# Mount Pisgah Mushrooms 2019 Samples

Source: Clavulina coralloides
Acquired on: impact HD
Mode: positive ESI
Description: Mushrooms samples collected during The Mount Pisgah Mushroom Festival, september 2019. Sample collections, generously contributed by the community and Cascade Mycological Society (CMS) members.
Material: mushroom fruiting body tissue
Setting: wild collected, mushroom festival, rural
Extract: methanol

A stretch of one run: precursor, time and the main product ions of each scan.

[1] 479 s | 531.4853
strong (>30%): 531.4839
medium (5-30%): 158.9421 176.0473 184.9594 267.1067 529.3757
weak (<5%): 104.9709 123.0218 133.9967 148.0128 176.0083 192.9883 196.0741 255.1054 279.1406 305.9216 318.7783 365.1019

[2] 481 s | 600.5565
strong (>30%): 282.2670 300.2787 582.5471
medium (5-30%): 162.0278 184.9618 192.9892 252.2556 253.1273 264.2558 265.2386 266.2474 270.2690 283.2721 301.2800 534.5196 564.5364 565.5408 583.5445 600.5538
weak (<5%): 121.0751 176.0473 195.0802 253.0879 267.1101 309.1090 335.1744 341.1998 342.2948 584.5593 597.3853

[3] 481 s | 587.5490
strong (>30%): 587.5470
medium (5-30%): 184.9606 192.9910 585.4543
weak (<5%): 82.9177 132.9667 176.0518 181.0644 184.8650 338.0485 355.1794 393.9657 460.3302

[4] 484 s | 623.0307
strong (>30%): 477.9873 540.0026 623.0325
medium (5-30%): 176.0484 289.9285 292.9102 331.9449 353.9455 393.9609 413.9676 415.9658 455.9855 457.9855 475.9906 478.9844 541.0033 558.0187 619.4388 620.4460
weak (<5%): 290.9146 349.9484 351.9498 352.9503 391.9692 395.9615 621.4428

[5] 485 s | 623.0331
strong (>30%): 477.9873 540.0038 623.0321
medium (5-30%): 176.0479 204.9525 248.9661 291.9233 331.9444 351.9556 393.9647 413.9749 415.9654 416.9562 455.9843 475.9891 541.0051 558.0153
weak (<5%): 204.0456 289.9300 290.9181 292.9174 333.9370 411.9781 457.9837 619.4417 621.4044

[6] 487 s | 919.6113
strong (>30%): 919.6096
medium (5-30%): 329.1606 643.3950
weak (<5%): 82.9137 133.9958 223.0789 330.1574 331.1729 644.4057 645.4168 756.5553 757.5397 785.5463 903.6238

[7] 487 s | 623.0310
strong (>30%): 540.0034 623.0300
medium (5-30%): 176.0447 184.9616 248.9669 289.9294 331.9484 351.9451 393.9622 413.9755 415.9637 455.9818 475.9861 477.9835 541.0125 558.0114
weak (<5%): 162.0313 184.8723 290.9141 346.9599 352.9519 373.9594 416.9732 437.1879 457.9789 478.9963 559.0191

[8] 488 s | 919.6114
strong (>30%): 919.6107
medium (5-30%): 329.1612 330.1635 643.3970
weak (<5%): 105.0434 133.9962 176.0469 190.0334 331.1719 430.8102 509.3287 613.4197 614.4382 644.3946 645.4212 786.5535

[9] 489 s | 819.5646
strong (>30%): 819.5628
medium (5-30%): 535.2872 539.3156
weak (<5%): 176.0471 327.1075 491.3087 536.2990 537.2889 540.3251 643.5281 644.5421 817.6483

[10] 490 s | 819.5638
strong (>30%): 819.5632
medium (5-30%): 535.2837 539.3151
weak (<5%): 69.0410 133.9968 176.0466 184.9606 197.0586 199.0043 206.8743 342.3011 363.2777 511.3257 536.2898 573.5067 643.5371 644.5402 731.4325 816.5798 817.4413 817.6423

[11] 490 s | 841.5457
strong (>30%): 841.5461
medium (5-30%): 557.2770 561.3070 838.6329
weak (<5%): 104.9677 176.0451 190.0255 195.0827 226.9372 325.2075 352.8689 437.1999 462.2012 562.2975 639.5168 839.5705

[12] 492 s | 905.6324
strong (>30%): 905.6324
medium (5-30%): 613.4232 629.4149 630.4191
weak (<5%): 162.0306 315.1815 589.4216 591.4391 592.4394 614.4370 631.4216 735.4602 741.4423

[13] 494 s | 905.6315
strong (>30%): 905.6332
medium (5-30%): 613.4301 629.4222
weak (<5%): 149.1079 315.1812 366.9499 591.4352 592.4376 614.4211 630.4201 639.4897 640.4930 903.5563 903.6124

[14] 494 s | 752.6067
strong (>30%): 474.3731 734.5956 735.5977
medium (5-30%): 176.0480 184.9605 236.1348 475.3768 496.3615 497.3592 639.4951 736.6044 750.5255 750.5988 752.6032
weak (<5%): 176.9931 211.0772 252.9528 442.3444 456.3602 461.2068 476.3744 640.4952 709.3940 733.5797 749.5267 750.4241

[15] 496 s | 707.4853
strong (>30%): 639.4987 640.4995
medium (5-30%): 162.0330 176.0462 184.9613 192.9910 259.1163 337.0216 341.2038 437.1878 495.2616 551.3282 552.3297 607.3932 608.3929 611.4609 613.5008 614.4883 641.5019 663.4547 705.5148 707.4791
weak (<5%): 175.0173 371.1589 495.7887

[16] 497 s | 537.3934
strong (>30%): 537.3925
medium (5-30%): 162.0295 176.0456 184.9601 282.2664 299.2982
weak (<5%): 132.9622 133.9953 164.0076 172.0148 209.0613 256.2525 283.2733 290.7951 318.7841 369.1932 535.3052 535.3724

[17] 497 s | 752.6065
strong (>30%): 734.5956 735.5960
medium (5-30%): 236.1371 456.3667 474.3781 475.3868 496.3576 639.4996 736.6022 750.5884 752.6166
weak (<5%): 144.0798 162.0296 162.0919 176.0498 179.0919 226.9378 310.9208 461.2011 495.2617 512.3585 537.4023 619.4672 653.4741 655.4825 749.5605 749.6091 750.5309

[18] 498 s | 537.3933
strong (>30%): 537.3931
medium (5-30%): 176.0480 184.9609 282.2659
weak (<5%): 162.0307 176.0097 240.0424 262.2363 281.2833 283.2645 284.2850 299.2932 318.7908 363.1566 365.1593 408.7769 423.2390 535.2218 535.3290

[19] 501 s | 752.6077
strong (>30%): 474.3738 734.5953 735.6006
medium (5-30%): 236.1348 475.3820 478.3509 496.3627 639.4933 736.6073 750.5873
weak (<5%): 90.9486 132.9599 176.0445 192.9879 242.9212 265.1319 295.1408 341.1950 346.9646 437.1872 456.3631 476.3849 497.3700 537.3893 538.3883 653.4725 737.5969 749.5674 752.6122

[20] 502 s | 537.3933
strong (>30%): 537.3912
medium (5-30%): 176.0458 184.9597 192.9927 282.2657 299.2936 535.2853 535.3267
weak (<5%): 133.9935 162.0313 162.9718 175.0134 178.0269 179.0090 181.0693 237.0922 244.9229 251.1152 280.9525 283.2683 293.1314 319.7884 336.7929 369.2119 377.1779 499.2642

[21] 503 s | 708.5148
strong (>30%): 495.2644 496.2659 551.3265 552.3332 607.3910 608.3903 663.4570 664.4526
medium (5-30%): 439.1953 440.2070 609.3973 611.4638 665.4543 705.5140
weak (<5%): 132.9646 133.9963 155.0493 162.0328 176.0477 179.0133 181.0640 226.9336 295.1370 383.1932 404.0264 433.2390 437.1924 497.2762 498.2801 553.3337 595.4847 610.3972 612.4676 705.4656 708.5203

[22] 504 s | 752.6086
strong (>30%): 474.3776 734.5975 735.6007
medium (5-30%): 86.0694 236.1343 475.3855 496.3584 497.3627 607.3916 664.4596 736.6058 749.5409 750.5883 752.6151
weak (<5%): 70.0427 133.9984 162.0264 176.0468 179.0102 184.9574 260.9751 456.3607 476.3755 478.3503 495.2693 551.3220 619.4646 620.4752 653.4661 655.4780 685.4346 686.4418 717.4556 734.4690 737.6064 749.4474

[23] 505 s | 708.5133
strong (>30%): 495.2630 551.3260 552.3315 607.3907 608.3963 663.4557 664.4587
medium (5-30%): 439.2005 496.2665 497.2715 553.3348 609.3996 665.4608
weak (<5%): 176.0449 383.1303 437.1884 440.2019 610.3956 611.4680 613.4788 705.5125

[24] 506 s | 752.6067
strong (>30%): 734.5944 735.6030
medium (5-30%): 86.0678 236.1346 474.3749 475.3807 495.2697 496.3648 551.3293 552.3286 607.3984 608.4031 663.4516 685.4413 736.6020 750.5925 752.6020
weak (<5%): 88.0845 123.0943 133.9937 175.0172 176.0078 176.0460 184.9639 216.9043 268.9309 398.0926 424.8440 456.3643 477.2023 495.2022 619.4617 686.4474 732.5824 737.6103 749.5328

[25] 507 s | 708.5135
strong (>30%): 495.2626 551.3265 552.3298 607.3903 608.3928 663.4539 664.4579
medium (5-30%): 439.1972 496.2635 553.3333 609.3962 665.4565
weak (<5%): 440.2043 497.2708 708.5110

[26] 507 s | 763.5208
strong (>30%): 101.0441 750.5876
medium (5-30%): 102.1021 176.0459 474.3736 680.5074 734.5936 751.6031
weak (<5%): 102.0447 103.0582 162.0299 184.9612 237.0943 341.1956 456.3663 528.3297 537.3960 763.5282

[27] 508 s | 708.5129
strong (>30%): 495.2631 551.3265 552.3295 607.3914 608.3954 663.4542 664.4574
medium (5-30%): 439.1991 496.2671 553.3360 609.3940 665.4651
weak (<5%): 383.1300 440.2057 497.2681 708.5122

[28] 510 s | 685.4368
strong (>30%): 685.4364
weak (<5%): 683.4337

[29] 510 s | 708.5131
strong (>30%): 495.2622 551.3259 552.3292 607.3900 608.3939 663.4540 664.4575
medium (5-30%): 439.1987 440.2036 496.2662 497.2684 553.3322 609.3991 665.4581
weak (<5%): 383.1302 708.5084

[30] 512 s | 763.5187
strong (>30%): 101.0438
medium (5-30%): 176.0451 239.2234 474.3752 732.5870 734.5990 750.5864 760.4500
weak (<5%): 102.0468 102.1015 162.9773 179.0073 242.9255 252.9576 355.0780 358.0711 512.3571

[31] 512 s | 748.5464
strong (>30%): 474.3786 734.5945 735.6017
medium (5-30%): 86.0685 87.0713 162.0307 184.9595 456.3658 475.3850 495.2539 496.3622 607.3895 685.4396 746.5516
weak (<5%): 176.0426 192.9861 197.0662 236.1295 237.1391 274.2610 461.2018 490.3128 512.3556 551.3194 619.4538 620.4691 634.4536 663.4662 686.4471 718.4700 745.4713

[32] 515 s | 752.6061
strong (>30%): 474.3768 734.5953 735.6005
medium (5-30%): 236.1318 475.3853 496.3572 736.6042 750.5931 752.6024
weak (<5%): 132.9639 144.0812 162.0313 176.0450 226.9352 237.0986 242.9258 323.1460 341.2104 393.1505 456.3663 463.2178 474.3321 476.3812 478.3469 495.2499 497.3624 512.3561 597.4844 619.4674 619.5314 620.4771 734.4555 749.4406 749.5647 750.4202

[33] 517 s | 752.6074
strong (>30%): 734.5967 735.6022
medium (5-30%): 236.1352 456.3663 474.3786 475.3753 496.3620 736.5999 750.5887 752.6038
weak (<5%): 86.0671 87.0692 133.9955 172.0124 176.0474 184.9639 226.9333 346.9625 457.3722 476.3806 478.3356 494.3547 497.3632 512.3525 513.3639 717.4617 734.5069 749.4679 749.5358 749.5848 750.6659

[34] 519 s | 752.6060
strong (>30%): 734.5950 735.5994
medium (5-30%): 236.1350 456.3676 474.3740 475.3743 496.3582 736.6018 750.5918 752.6017
weak (<5%): 144.0786 162.0300 176.0471 237.1287 476.3808 497.3635 512.3533 615.4873 616.5022 620.4761 737.5982 749.5663 750.5146

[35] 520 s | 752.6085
strong (>30%): 474.3754 734.5933 735.5972
medium (5-30%): 162.0282 162.0941 176.0438 236.1342 456.3598 475.3764 478.3523 496.3643 615.4903 736.6071 750.5917 752.6105
weak (<5%): 135.0893 158.9420 310.9587 437.1897 497.3713 512.3588 619.4648 620.4693 733.4398 737.6027 749.4341 749.5463 750.4431

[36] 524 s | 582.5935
strong (>30%): 282.2673 299.2940
medium (5-30%): 176.0475 281.2835 283.2731 300.2964 537.5329 538.5359
weak (<5%): 133.9959 162.0318 184.9622

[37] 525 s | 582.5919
strong (>30%): 281.2827 282.2664 299.2931
medium (5-30%): 176.0469 184.9610 283.2681 300.2959 537.5319 538.5385
weak (<5%): 134.9803 176.0096 180.0526 251.1091 252.9490 254.2354 265.1322 279.1435 284.2664 311.2850 318.9839

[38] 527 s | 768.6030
strong (>30%): 236.1313 474.3753 685.5078 734.5963 750.5864 751.5871 768.6052
medium (5-30%): 133.9959 162.0315 176.0488 177.0714 197.0968 226.9332 346.8727 357.1194 456.3615 475.3806 476.3837 494.3395 496.3557 512.3500 531.3693 559.5179 629.4819 680.5176 686.5119 687.5162 695.5151 732.5781 733.6115 735.5975 748.5618 752.5903 765.4762 765.5438 766.5883

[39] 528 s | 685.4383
strong (>30%): 683.4346 685.4363
medium (5-30%): 615.4981 616.5026
weak (<5%): 133.9968 162.0282 176.0472 181.0636 184.9574 192.9922 216.9046 313.1673 338.0488 343.2098 365.1862 390.8780 617.5142 683.2777 683.6026

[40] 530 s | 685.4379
strong (>30%): 683.4311 685.4356
medium (5-30%): 133.9940 176.0464 615.4936 616.4941 683.6428
weak (<5%): 162.0284 184.9620 197.0640 216.9056 237.0935 338.0440 617.5061
